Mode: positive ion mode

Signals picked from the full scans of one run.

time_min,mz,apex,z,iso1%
1.92,215.979,2.3e2,-,-
1.92,171.989,1.2e2,-,-
1.92,330.988,5.9e1,-,-
1.94,360.086,7.0e1,-,-
1.99,286.089,2.9e2,-,-
2.02,138.981,3.8e1,-,-
2.02,113.964,3.3e1,-,-
2.04,143.033,1.6e2,-,-
2.04,305.083,1.6e2,-,-
2.06,132.100,4.7e2,1,10
2.06,366.127,9.6e1,-,-
2.11,182.962,3.2e1,-,-
2.18,468.161,7.0e1,-,-
2.18,450.149,5.9e1,-,-
2.21,124.036,1.4e3,-,-
2.21,286.088,7.8e2,1,12
2.23,357.995,8.0e1,-,-
2.23,407.011,7.8e1,-,-
2.23,176.968,7.1e1,-,-
2.28,141.959,6.6e1,-,-
2.30,641.134,9.6e1,-,-
2.30,195.993,4.8e1,-,-
2.33,538.124,1.1e3,-,-
2.33,540.123,1.6e2,-,-
2.35,154.967,4.7e1,-,-
2.35,138.978,4.3e1,-,-
2.35,139.991,4.0e1,-,-
2.40,141.957,6.7e1,-,-
2.40,146.064,4.1e1,-,-
2.41,140.992,7.4e1,-,-
2.43,210.074,3.2e2,-,-
2.47,125.022,3.9e2,-,-
2.47,322.110,3.5e2,-,-
2.47,357.996,2.3e2,-,-
2.47,362.997,1.6e2,-,-
2.47,181.001,1.4e2,-,-
2.47,145.051,6.2e1,-,-
2.47,407.010,5.8e1,-,-
2.48,361.003,3.5e2,-,-
2.50,392.089,3.6e1,-,-
2.53,141.961,6.1e1,-,-
2.53,138.978,4.6e1,-,-
2.55,127.038,7.2e1,-,-
2.55,109.027,3.2e1,-,-
2.57,120.080,2.6e2,-,-
2.58,195.988,5.5e1,-,-
2.60,125.022,1.2e2,-,-
2.62,157.049,1.4e2,-,-
2.62,165.979,9.0e1,-,-
2.65,163.982,8.3e1,-,-
2.67,127.038,1.7e2,-,-
2.67,145.050,3.7e1,-,-
2.69,390.024,8.7e1,-,-
2.72,220.116,2.1e2,-,-
2.74,140.953,4.2e1,-,-
2.75,125.022,6.7e2,1,14
2.77,511.008,6.6e2,-,-
2.77,228.048,5.0e2,-,-
2.77,182.043,1.6e2,-,-
2.77,282.985,1.4e2,-,-
2.77,210.039,1.1e2,-,-
2.77,580.971,7.5e1,-,-
2.77,156.991,4.3e1,-,-
2.82,184.983,6.2e1,-,-
2.84,236.986,8.6e1,-,-
2.84,363.018,7.4e1,-,-
2.87,380.097,1.4e2,-,-
2.89,141.959,7.6e1,-,-
2.89,140.990,7.0e1,-,-
2.92,710.207,1.3e2,-,-
2.92,113.965,3.4e1,-,-
2.94,133.975,3.9e1,-,-
2.99,140.994,6.7e1,-,-
2.99,142.989,3.2e1,-,-
3.01,137.965,4.1e1,-,-
3.04,139.988,4.3e1,-,-
3.15,250.147,7.2e1,-,-
3.16,125.022,1.1e2,-,-
3.18,114.054,7.1e1,-,-
3.23,173.022,5.0e1,-,-
3.25,177.052,4.8e1,-,-
3.26,131.048,4.2e2,-,-
3.28,163.074,1.1e3,-,-
3.28,579.133,5.7e2,-,-
3.28,278.030,3.8e2,1,16
3.28,445.060,3.8e2,-,-
3.28,378.031,3.0e2,-,-
3.28,360.162,2.5e2,-,-
3.28,447.052,2.2e2,-,-
3.28,381.072,1.9e2,-,-
3.28,743.185,1.9e2,-,-
3.28,399.058,1.4e2,-,-
3.28,145.050,9.5e1,-,-
3.28,103.054,8.2e1,-,-
3.28,180.080,7.9e1,-,-
3.28,561.106,7.5e1,-,-
3.28,443.059,6.6e1,-,-
3.28,127.038,5.4e1,-,-
3.28,397.056,4.9e1,-,-
3.33,627.150,4.8e2,1,27
3.37,137.964,3.5e1,-,-
3.40,408.109,1.7e2,-,-
3.40,202.123,1.6e2,-,-
3.40,140.994,6.1e1,-,-
3.40,111.018,4.7e1,-,-
3.42,504.985,3.2e2,-,-
3.42,130.065,2.8e2,-,-
3.42,506.981,1.7e2,-,-
3.42,138.055,1.2e2,-,-
3.43,641.147,9.0e1,-,-
3.43,548.151,5.7e1,-,-
3.43,133.064,5.5e1,-,-
3.45,193.084,8.7e2,-,-
3.45,161.058,4.1e2,-,-
3.45,475.071,2.4e2,-,-
3.45,477.060,1.8e2,-,-
3.45,125.023,5.8e1,-,-
3.45,145.048,4.5e1,-,-
3.50,154.967,4.2e1,-,-
3.52,131.050,5.6e1,-,-
3.52,280.025,3.9e1,-,-
3.54,141.957,7.1e1,-,-
3.54,163.074,5.8e1,-,-
3.54,101.964,4.9e1,-,-
3.55,757.215,1.2e3,-,-
3.55,813.142,6.1e1,-,-
3.57,193.046,9.8e2,-,-
3.57,289.995,1.8e2,-,-
3.57,449.103,1.3e2,-,-
3.61,611.157,5.7e2,1,29
3.61,130.967,3.4e1,-,-
3.62,147.043,7.3e1,-,-
3.64,140.950,5.9e1,-,-
3.67,101.966,4.2e1,-,-
3.71,125.022,2.3e2,-,-
3.71,410.101,7.8e1,-,-
3.72,140.993,7.1e1,-,-
3.72,186.968,6.8e1,-,-
3.72,111.016,4.8e1,-,-
3.74,773.210,7.1e2,1,36
3.74,797.139,1.7e2,-,-
3.76,741.223,4.6e3,1,36
3.76,595.161,7.8e2,1,34
3.76,433.108,6.6e2,-,-
3.76,129.055,3.7e1,-,-
3.78,322.988,1.1e2,-,-
3.79,516.176,3.9e2,1,32
3.81,138.979,7.7e1,-,-
3.81,521.206,3.2e1,-,-
3.84,207.063,1.0e2,-,-
3.86,101.964,5.0e1,-,-
3.88,193.084,1.6e2,-,-
3.88,161.059,7.2e1,-,-
3.89,595.161,2.8e2,-,-
3.91,113.964,4.5e1,-,-
3.95,757.217,1.6e3,1,35
3.95,399.117,1.7e2,-,-
3.96,373.125,2.1e2,-,-
3.96,111.018,8.6e1,-,-
3.98,667.076,7.1e1,-,-
3.98,627.160,4.1e1,-,-
3.98,717.059,4.0e1,-,-
4.00,611.156,2.7e4,1,31
4.00,449.103,1.6e3,1,25
4.00,640.112,4.9e2,2,52
4.00,1278.231,4.5e2,-,-
4.00,713.081,2.7e2,1,31
4.00,664.071,2.6e2,1,47
4.00,643.146,2.2e2,1,42
4.00,615.154,1.7e2,-,-
4.00,505.029,9.8e1,-,-
4.00,145.048,9.6e1,-,-
4.00,303.044,8.9e1,-,-
4.00,307.078,8.6e1,-,-
4.00,301.030,6.0e1,-,-
4.01,387.017,9.3e1,-,-
4.01,219.988,5.3e1,-,-
4.01,662.075,4.6e1,-,-
4.01,127.038,4.2e1,-,-
4.01,655.106,3.5e1,-,-
4.03,609.126,9.8e1,-,-
4.05,355.113,7.9e1,-,-
4.06,115.964,2.2e2,-,-
4.08,757.216,2.1e2,1,42
4.08,117.960,9.5e1,-,-
4.08,101.965,5.4e1,-,-
4.12,480.164,7.2e2,1,29
4.12,341.133,3.5e1,-,-
4.13,184.986,7.2e1,-,-
4.13,359.144,5.2e1,-,-
4.13,139.988,4.4e1,-,-
4.15,494.145,3.7e2,1,35
4.15,697.157,4.8e1,-,-
4.15,186.982,4.4e1,-,-
4.18,716.179,1.2e2,-,-
4.18,169.040,7.9e1,-,-
4.18,111.018,6.0e1,-,-
4.18,112.016,3.8e1,-,-
4.20,172.096,8.9e1,-,-
4.22,741.220,2.9e3,1,38
4.22,592.162,6.9e2,-,-
4.22,125.965,3.4e1,-,-
4.22,718.045,3.3e1,-,-
4.27,1245.241,7.8e2,1,62
4.27,623.116,7.5e2,2,62
4.27,697.090,3.7e2,-,-
4.27,772.257,2.4e2,-,-
4.27,489.031,1.3e2,-,-
4.27,651.080,6.7e1,-,-
4.29,595.163,2.6e4,1,33
4.29,433.108,1.6e3,1,26
4.29,973.210,6.2e2,-,-
4.29,160.074,5.5e2,1,13
4.29,975.205,3.4e2,1,49
4.29,970.198,1.4e2,-,-
4.29,145.050,7.6e1,-,-
4.30,441.099,4.2e2,-,-
4.30,340.156,3.1e2,-,-
4.30,236.182,2.4e2,-,-
4.30,127.038,1.8e2,-,-
4.30,231.048,1.8e2,-,-
4.30,666.233,1.5e2,1,45
4.30,381.046,1.1e2,-,-
4.30,418.056,1.0e2,-,-
4.30,304.980,5.9e1,-,-
4.30,305.121,5.5e1,-,-
4.30,109.027,4.7e1,-,-
4.32,449.106,5.1e1,-,-
4.35,625.172,8.2e3,1,26
4.35,653.124,3.3e2,-,-
4.40,140.953,4.9e1,-,-
4.42,141.959,7.6e1,-,-
4.44,145.953,7.4e1,-,-
4.46,140.991,7.3e1,-,-
4.49,430.146,3.4e2,-,-
4.51,611.158,2.0e2,1,30
4.52,399.116,2.1e3,1,25
4.52,237.065,1.5e3,1,20
4.52,160.072,1.2e3,1,19
4.52,534.994,9.4e2,1,25
4.52,130.064,4.2e2,-,-
4.52,205.042,2.0e2,-,-
4.52,177.048,1.5e2,-,-
4.52,934.112,1.1e2,-,-
4.52,697.048,1.0e2,-,-
4.52,452.034,9.3e1,1,37
4.52,421.010,8.3e1,-,-
4.52,269.058,7.1e1,-,-
4.52,304.004,7.0e1,-,-
4.52,508.984,6.7e1,-,-
4.52,506.988,4.8e1,-,-
4.54,206.050,1.5e2,-,-
4.54,455.038,1.4e2,1,20
4.54,576.020,1.0e2,-,-
4.54,145.051,7.1e1,-,-
4.54,502.990,5.6e1,-,-
4.54,219.057,4.4e1,-,-
4.56,425.022,5.1e1,-,-
4.61,494.147,7.4e1,-,-
4.63,579.168,3.5e2,-,-
4.63,433.109,1.2e2,-,-
4.63,378.094,3.7e1,-,-
4.64,140.951,4.6e1,-,-
4.68,503.188,2.4e2,-,-
4.68,520.187,9.5e1,-,-
4.68,323.128,4.9e1,-,-
4.68,311.126,4.9e1,-,-
4.69,609.177,3.6e1,-,-
4.71,219.101,1.3e2,-,-
4.71,465.098,1.2e2,1,22
4.71,128.954,3.5e1,-,-
4.74,558.277,6.1e2,1,33
4.74,341.135,1.6e2,-,-
4.74,140.952,5.6e1,-,-
4.74,538.228,4.5e1,-,-
4.76,373.127,7.5e1,-,-
4.76,355.114,7.3e1,-,-
4.80,436.180,1.8e2,-,-
4.80,142.991,3.2e1,-,-
4.81,472.067,1.4e2,-,-
4.81,238.036,1.3e2,-,-
4.81,441.132,1.3e2,-,-
4.81,140.992,7.2e1,-,-
4.81,464.210,3.4e1,-,-
4.86,595.162,1.5e2,-,-
4.90,138.978,7.7e1,-,-
4.90,130.967,3.2e1,-,-
4.91,625.173,5.5e1,-,-
4.93,436.176,1.0e3,1,21
4.93,239.088,6.0e2,-,-
4.93,521.077,2.6e2,-,-
4.93,472.063,2.1e2,1,30
4.93,257.100,1.7e2,-,-
4.93,238.036,1.6e2,-,-
4.93,179.069,1.5e2,-,-
4.93,155.069,1.2e2,-,-
4.93,313.019,1.0e2,-,-
4.93,210.990,6.7e1,-,-
4.93,565.143,5.8e1,-,-
4.93,581.145,5.6e1,-,-
4.93,137.061,4.9e1,-,-
4.93,207.063,4.9e1,-,-
4.95,114.961,3.4e1,-,-
4.97,689.167,6.9e1,-,-
5.00,841.242,5.5e1,-,-
5.02,811.242,1.3e2,-,-
5.02,663.191,1.2e2,1,34
5.02,458.088,9.9e1,2,50
5.02,459.088,5.0e1,-,-
5.07,552.010,4.1e2,-,-
5.07,554.005,2.0e2,-,-
5.07,469.048,6.4e1,-,-
5.12,503.185,1.4e2,-,-
5.12,341.135,9.8e1,-,-
5.12,145.954,8.0e1,-,-
5.12,140.990,6.4e1,-,-
5.14,140.952,6.2e1,-,-
5.15,158.961,1.1e2,-,-
5.17,138.980,6.5e1,-,-
5.24,154.966,3.9e1,-,-
5.27,111.017,8.7e1,-,-
5.27,112.014,3.2e1,-,-
5.31,442.065,6.8e1,-,-
5.32,520.023,9.2e2,1,20
5.32,222.095,5.1e2,-,-
5.32,204.087,1.9e2,-,-
5.32,188.111,6.0e1,-,-
5.32,238.091,4.8e1,-,-
5.32,536.023,3.9e1,-,-
5.34,220.081,3.5e1,-,-
5.39,125.964,3.8e1,-,-
5.41,186.964,6.4e1,-,-
5.41,160.076,4.3e1,-,-
5.41,112.017,3.8e1,-,-
5.42,140.991,8.8e1,-,-
5.48,709.210,7.9e1,-,-
5.51,184.985,7.6e1,-,-
5.51,119.086,6.5e1,-,-
5.63,111.018,7.8e1,-,-
5.68,160.076,4.6e1,-,-
5.71,192.140,2.1e2,-,-
5.71,184.984,6.9e1,-,-
5.71,154.968,3.3e1,-,-
5.76,550.035,1.1e2,-,-
5.76,566.029,7.1e1,-,-
5.78,521.126,6.7e1,-,-
5.82,111.018,9.9e1,-,-
5.82,112.016,3.3e1,-,-
5.83,133.975,6.2e1,-,-
6.00,160.075,5.6e1,-,-
6.04,687.927,1.1e2,-,-
6.04,252.106,1.0e2,-,-
6.04,170.100,8.1e1,-,-
6.04,363.993,6.7e1,-,-
6.04,449.084,4.3e1,-,-
6.04,692.194,4.3e1,-,-
6.04,360.989,3.7e1,-,-
6.04,568.059,3.7e1,-,-
6.05,534.037,1.6e3,1,22
6.05,398.161,1.3e3,1,25
6.05,875.279,5.5e2,-,-
6.05,454.083,4.2e2,-,-
6.05,451.074,4.2e2,1,31
6.05,218.101,3.9e2,1,15
6.05,237.113,3.4e2,-,-
6.05,138.126,3.3e2,-,-
6.05,238.108,2.8e2,-,-
6.05,538.033,2.6e2,-,-
6.05,532.039,2.5e2,-,-
6.05,877.277,1.6e2,1,53
6.05,202.125,1.2e2,-,-
6.05,1011.153,1.1e2,-,-
6.05,931.203,1.1e2,-,-
6.05,689.921,1.1e2,-,-
6.05,414.153,1.0e2,-,-
6.05,573.043,9.3e1,-,-
6.05,455.081,7.5e1,-,-
6.05,540.034,7.5e1,-,-
6.05,771.142,7.3e1,-,-
6.05,373.986,6.4e1,-,-
6.05,186.130,6.3e1,-,-
6.05,457.082,5.8e1,-,-
6.05,905.029,5.4e1,-,-
6.05,531.032,5.3e1,-,-
6.05,434.076,5.1e1,-,-
6.05,447.076,4.2e1,-,-
6.05,145.050,3.6e1,-,-
6.05,357.989,3.2e1,-,-
6.07,234.098,4.4e1,-,-
6.09,111.017,1.0e2,-,-
6.09,112.016,6.6e1,-,-
6.09,550.033,5.6e1,-,-
6.10,154.965,3.7e1,-,-
6.16,336.103,6.7e2,1,25
6.16,335.096,3.6e2,-,-
6.16,160.075,3.4e2,1,13
6.17,130.063,4.8e1,-,-
6.21,517.165,1.2e2,-,-
6.22,535.177,1.0e2,1,38
6.24,526.137,5.8e2,-,-
